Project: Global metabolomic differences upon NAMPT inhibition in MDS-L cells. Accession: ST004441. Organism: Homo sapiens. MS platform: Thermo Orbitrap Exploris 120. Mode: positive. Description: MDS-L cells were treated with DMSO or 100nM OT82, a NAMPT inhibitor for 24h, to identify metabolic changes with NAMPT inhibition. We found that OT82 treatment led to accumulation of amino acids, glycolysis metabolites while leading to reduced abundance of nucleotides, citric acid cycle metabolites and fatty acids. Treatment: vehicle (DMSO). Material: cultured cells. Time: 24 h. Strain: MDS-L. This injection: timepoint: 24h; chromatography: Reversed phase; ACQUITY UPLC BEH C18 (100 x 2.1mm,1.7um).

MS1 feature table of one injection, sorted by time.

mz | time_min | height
494.742 | 0.69 | 1.9e5
246.170 | 0.69 | 1.8e5
299.960 | 0.69 | 1.7e5
166.934 | 0.69 | 1.7e5
326.014 | 0.69 | 1.6e5
828.423 | 0.69 | 1.5e5
534.695 | 0.69 | 1.4e5
142.026 | 0.69 | 1.3e5
638.680 | 0.69 | 1.2e5
498.736 | 0.69 | 9.5e4
366.827 | 0.69 | 8.6e4
518.721 | 0.70 | 4.1e5
482.744 | 0.70 | 4.0e5
480.747 | 0.70 | 3.8e5
422.788 | 0.70 | 3.4e5
364.829 | 0.70 | 3.4e5
520.765 | 0.70 | 3.4e5
516.724 | 0.70 | 3.2e5
268.894 | 0.70 | 3.1e5
438.780 | 0.70 | 3.0e5
242.100 | 0.70 | 2.7e5
416.780 | 0.70 | 2.5e5
349.183 | 0.70 | 2.4e5
200.907 | 0.70 | 2.4e5
424.785 | 0.70 | 2.3e5
378.824 | 0.70 | 2.1e5
275.110 | 0.70 | 2.0e5
80.021 | 0.70 | 1.9e5
306.871 | 0.70 | 1.8e5
418.777 | 0.70 | 1.7e5
203.223 | 0.70 | 1.5e5
500.780 | 0.70 | 1.5e5
478.780 | 0.70 | 1.5e5
498.718 | 0.70 | 1.4e5
600.706 | 0.70 | 1.3e5
440.777 | 0.70 | 1.3e5
532.698 | 0.70 | 1.2e5
270.891 | 0.70 | 1.1e5
203.008 | 0.70 | 4.6e5
195.003 | 0.70 | 3.8e5
124.938 | 0.70 | 3.0e5
216.985 | 0.70 | 2.8e5
484.789 | 0.70 | 2.1e5
496.739 | 0.70 | 2.0e5
157.084 | 0.70 | 1.8e5
474.739 | 0.70 | 1.5e5
476.736 | 0.70 | 1.3e5
658.665 | 0.70 | 1.3e5
144.066 | 0.70 | 1.2e5
636.683 | 0.70 | 1.2e5
438.762 | 0.70 | 9.3e4
300.863 | 0.71 | 3.7e5
336.840 | 0.71 | 3.5e5
244.896 | 0.71 | 3.4e5
436.783 | 0.71 | 3.3e5
398.840 | 0.71 | 2.6e5
498.783 | 0.71 | 2.4e5
524.807 | 0.71 | 2.3e5
480.843 | 0.71 | 2.2e5
420.822 | 0.71 | 2.1e5
522.762 | 0.71 | 2.0e5
578.724 | 0.71 | 2.0e5
580.721 | 0.71 | 2.0e5
462.759 | 0.71 | 1.7e5
100.989 | 0.71 | 1.6e5
124.039 | 0.71 | 1.5e5
114.092 | 0.71 | 1.5e5
662.706 | 0.71 | 1.5e5
116.995 | 0.71 | 1.4e5
600.802 | 0.71 | 1.3e5
558.739 | 0.71 | 1.1e5
642.721 | 0.71 | 1.0e5
144.952 | 0.71 | 9.8e4
518.799 | 0.71 | 9.2e4
664.703 | 0.71 | 9.1e4
90.055 | 0.71 | 7.7e4
724.707 | 0.71 | 6.4e4
173.021 | 0.71 | 2.5e5
582.766 | 0.71 | 1.9e5
464.803 | 0.71 | 1.8e5
440.824 | 0.71 | 1.7e5
360.819 | 0.71 | 1.7e5
560.784 | 0.71 | 1.6e5
380.821 | 0.71 | 1.5e5
640.724 | 0.71 | 1.5e5
602.703 | 0.71 | 1.4e5
622.784 | 0.71 | 1.4e5
544.744 | 0.71 | 1.4e5
718.620 | 0.71 | 1.1e5
114.055 | 0.71 | 1.0e5
702.724 | 0.71 | 9.7e4
88.076 | 0.71 | 8.3e4
716.623 | 0.71 | 7.1e4
590.656 | 0.71 | 6.2e4
224.893 | 0.71 | 5.6e4
722.662 | 0.71 | 7.0e4
540.781 | 0.71 | 5.5e4
160.920 | 0.71 | 4.8e4
140.011 | 0.72 | 2.6e5
171.149 | 0.72 | 2.5e5
174.128 | 0.72 | 9.5e4
187.126 | 0.72 | 9.2e4
365.193 | 0.72 | 6.9e4
104.071 | 0.72 | 5.1e4
612.638 | 0.72 | 4.7e4
392.754 | 0.72 | 7.0e4
102.092 | 0.72 | 6.7e4
199.180 | 0.72 | 6.6e4
390.757 | 0.72 | 6.3e4
334.748 | 0.72 | 5.9e4
602.656 | 0.72 | 4.6e4
674.591 | 0.72 | 4.3e4
714.579 | 0.73 | 8.9e4
636.635 | 0.73 | 8.1e4
83.061 | 0.73 | 7.4e4
442.723 | 0.73 | 5.9e4
752.553 | 0.73 | 4.3e4
445.120 | 0.73 | 3.7e4
692.597 | 0.73 | 7.6e4
524.708 | 0.73 | 7.2e4
750.556 | 0.73 | 4.0e4
580.673 | 0.74 | 5.7e4
750.508 | 0.74 | 5.6e4
866.425 | 0.74 | 5.2e4
502.632 | 0.74 | 4.8e4
498.685 | 0.74 | 4.7e4
510.621 | 0.74 | 4.6e4
668.523 | 0.74 | 7.2e4
592.606 | 0.74 | 6.1e4
680.503 | 0.74 | 4.7e4
666.526 | 0.75 | 9.2e4
534.647 | 0.75 | 6.9e4
578.629 | 0.75 | 6.0e4
718.573 | 0.75 | 5.3e4
712.582 | 0.75 | 5.2e4
568.580 | 0.75 | 4.4e4
552.654 | 0.75 | 4.1e4
498.611 | 0.75 | 3.7e4
606.570 | 0.75 | 2.3e5
546.614 | 0.75 | 2.3e5
552.605 | 0.75 | 1.1e5
564.585 | 0.75 | 1.0e5
562.588 | 0.75 | 8.1e4
566.582 | 0.75 | 8.0e4
662.531 | 0.75 | 7.0e4
620.547 | 0.75 | 5.4e4
780.446 | 0.75 | 5.2e4
466.676 | 0.75 | 5.2e4
602.576 | 0.75 | 5.1e4
520.670 | 0.75 | 4.8e4
864.428 | 0.75 | 4.7e4
682.500 | 0.75 | 4.4e4
784.488 | 0.75 | 4.3e4
468.673 | 0.75 | 4.2e4
148.004 | 0.75 | 3.6e4
406.683 | 0.75 | 3.2e4
288.769 | 0.75 | 3.1e4
664.528 | 0.75 | 9.9e4
646.571 | 0.75 | 8.5e4
622.544 | 0.75 | 8.1e4
706.526 | 0.75 | 7.1e4
782.443 | 0.75 | 7.0e4
694.546 | 0.75 | 6.1e4
320.771 | 0.75 | 6.0e4
844.443 | 0.75 | 5.9e4
722.487 | 0.75 | 5.7e4
704.529 | 0.75 | 5.6e4
784.440 | 0.75 | 5.5e4
636.588 | 0.75 | 5.5e4
686.558 | 0.75 | 5.4e4
440.652 | 0.75 | 5.3e4
626.538 | 0.75 | 5.3e4
694.594 | 0.75 | 5.3e4
550.657 | 0.75 | 4.6e4
276.789 | 0.75 | 4.3e4
846.440 | 0.75 | 4.3e4
558.640 | 0.75 | 4.0e4
290.803 | 0.76 | 1.3e5
610.564 | 0.76 | 9.7e4
444.674 | 0.76 | 9.2e4
378.729 | 0.76 | 9.2e4
624.541 | 0.76 | 9.1e4
326.732 | 0.76 | 8.4e4
175.090 | 0.76 | 8.3e4
544.617 | 0.76 | 7.6e4
322.738 | 0.76 | 7.1e4
418.730 | 0.76 | 6.1e4
748.510 | 0.76 | 6.0e4
406.720 | 0.76 | 5.8e4
708.523 | 0.76 | 5.5e4
216.833 | 0.76 | 4.7e4
724.484 | 0.76 | 4.5e4
746.513 | 0.76 | 4.5e4
608.616 | 0.76 | 4.3e4
558.567 | 0.76 | 3.8e4
496.644 | 0.76 | 3.8e4
752.505 | 0.76 | 3.7e4
113.071 | 0.76 | 8.3e4
628.599 | 0.76 | 7.3e4
842.446 | 0.76 | 6.3e4
